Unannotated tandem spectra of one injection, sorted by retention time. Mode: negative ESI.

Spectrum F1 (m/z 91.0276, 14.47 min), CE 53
ProductMz int
63.7111 0.71
66.8775 0.75
73.3048 0.87
83.0718 0.78
86.4776 1.00

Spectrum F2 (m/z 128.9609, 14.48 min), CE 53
ProductMz int
52.7209 0.08
53.6441 0.11
58.8653 0.10
61.7209 0.08
62.5503 0.11
84.9437 1.00
86.5220 0.10
95.7976 0.10
98.4079 0.09
99.1072 0.10

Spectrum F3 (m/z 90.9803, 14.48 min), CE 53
ProductMz int
52.5217 0.73
53.3568 0.83
58.7136 0.86
59.9852 0.95
64.0597 0.97
66.2495 0.99
74.2637 0.86
75.3554 0.88
77.1591 1.00
80.6220 0.90

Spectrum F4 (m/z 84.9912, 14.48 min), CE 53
ProductMz int
53.5901 0.30
55.2866 0.28
57.7484 0.24
64.5682 0.29
69.0535 0.25
73.0536 0.29
79.7643 0.26
84.9913 1.00

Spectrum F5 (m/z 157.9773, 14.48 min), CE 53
ProductMz int
61.9883 1.00
63.9831 0.05
79.8843 0.06
91.9911 0.09
100.9706 0.06

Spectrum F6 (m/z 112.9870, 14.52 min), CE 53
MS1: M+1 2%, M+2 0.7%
ProductMz int
68.9958 1.00
112.9871 0.04

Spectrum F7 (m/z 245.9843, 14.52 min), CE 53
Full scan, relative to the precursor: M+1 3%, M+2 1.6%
ProductMz int
61.9883 1.00

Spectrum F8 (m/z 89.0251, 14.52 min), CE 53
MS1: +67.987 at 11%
ProductMz int
60.6117 0.04
63.0998 0.04
65.3715 0.04
81.3597 0.05
89.0251 1.00

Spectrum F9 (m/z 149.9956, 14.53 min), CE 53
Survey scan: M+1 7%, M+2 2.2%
ProductMz int
65.0716 0.47
68.0215 0.42
91.9930 1.00
106.0062 0.54

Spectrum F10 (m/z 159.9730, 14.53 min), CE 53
ProductMz int
53.2802 0.03
61.9882 1.00
64.6001 0.03
91.9905 0.06
101.4399 0.03

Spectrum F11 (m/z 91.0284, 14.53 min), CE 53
ProductMz int
51.3057 0.85
52.1762 0.71
57.0884 0.75
59.6806 0.69
63.4490 0.74
65.4580 0.79
66.5726 0.74
68.3816 0.67
86.6976 1.00
87.0975 0.85

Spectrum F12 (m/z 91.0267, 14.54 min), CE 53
ProductMz int
50.9398 0.75
51.9876 0.79
51.9914 0.62
53.9708 0.72
60.0255 0.67
62.9598 0.74
63.9957 0.82
77.9871 0.84
82.0647 0.73
84.8876 0.89
86.8635 1.00

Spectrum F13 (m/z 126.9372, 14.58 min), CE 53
ProductMz int
51.0150 0.05
82.9466 1.00
91.9932 0.06

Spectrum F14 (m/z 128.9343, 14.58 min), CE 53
ProductMz int
51.2662 0.08
64.0154 0.10
68.3671 0.09
71.2304 0.08
74.3812 0.08
84.9438 1.00
90.1310 0.09
91.9906 0.19

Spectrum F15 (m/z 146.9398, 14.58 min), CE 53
ProductMz int
61.9883 1.00

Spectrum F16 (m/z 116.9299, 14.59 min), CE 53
ProductMz int
60.2901 0.14
72.1328 0.17
91.9925 0.27
99.9269 1.00
101.3070 0.15
116.9298 0.43

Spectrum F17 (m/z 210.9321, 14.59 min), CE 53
ProductMz int
68.9959 1.00
91.9924 0.19
138.0629 0.15
154.9484 0.13

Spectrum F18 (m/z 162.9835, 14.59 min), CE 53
ProductMz int
61.9885 1.00
91.9904 0.52
118.9943 0.83
125.0883 0.28
159.1447 0.34

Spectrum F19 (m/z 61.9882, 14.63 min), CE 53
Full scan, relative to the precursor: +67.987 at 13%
ProductMz int
61.9884 1.00

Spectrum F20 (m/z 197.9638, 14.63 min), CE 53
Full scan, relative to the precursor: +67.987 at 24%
ProductMz int
61.9883 1.00
68.9958 0.21
93.0178 0.04
103.9780 0.05

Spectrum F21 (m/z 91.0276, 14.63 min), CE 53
ProductMz int
53.1212 0.80
53.7465 0.84
56.2284 0.93
61.5319 0.86
74.1862 0.77
82.3355 1.00
84.6018 0.94
86.2031 0.89

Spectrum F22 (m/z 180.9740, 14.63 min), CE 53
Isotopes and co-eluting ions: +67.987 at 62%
ProductMz int
68.9959 0.47
83.0256 0.80
91.9888 0.51
92.9207 1.00
112.9869 0.55

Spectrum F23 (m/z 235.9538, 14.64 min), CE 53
ProductMz int
57.0418 0.04
61.9883 1.00
62.8923 0.05
77.8847 0.06
106.9730 0.05
219.9668 0.05

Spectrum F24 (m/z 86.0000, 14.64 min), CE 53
ProductMz int
54.4818 0.11
57.6661 0.13
58.5936 0.12
64.0050 0.14
77.8078 0.15
86.0002 1.00

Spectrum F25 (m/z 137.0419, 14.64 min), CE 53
ProductMz int
91.9920 1.00
92.0485 0.79
103.9580 0.59

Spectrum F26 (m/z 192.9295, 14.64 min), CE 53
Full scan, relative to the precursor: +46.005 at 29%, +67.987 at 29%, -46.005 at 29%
ProductMz int
50.2457 0.30
70.2566 0.37
75.8179 0.44
91.9899 1.00
111.7329 0.40
169.4238 0.49

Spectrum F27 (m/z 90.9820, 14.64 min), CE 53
ProductMz int
56.5150 0.77
63.0224 0.94
78.9111 0.93
79.8585 1.00
80.4348 0.90

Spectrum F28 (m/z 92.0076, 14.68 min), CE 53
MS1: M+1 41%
ProductMz int
61.1941 0.88
69.7663 0.96
80.6140 1.00
81.2019 0.90

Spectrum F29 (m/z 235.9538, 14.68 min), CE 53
ProductMz int
61.9884 1.00

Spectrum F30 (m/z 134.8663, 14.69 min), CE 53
ProductMz int
89.4813 0.05
134.8668 1.00

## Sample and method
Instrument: Thermo Q Exactive Orbitrap
Run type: blank
Title: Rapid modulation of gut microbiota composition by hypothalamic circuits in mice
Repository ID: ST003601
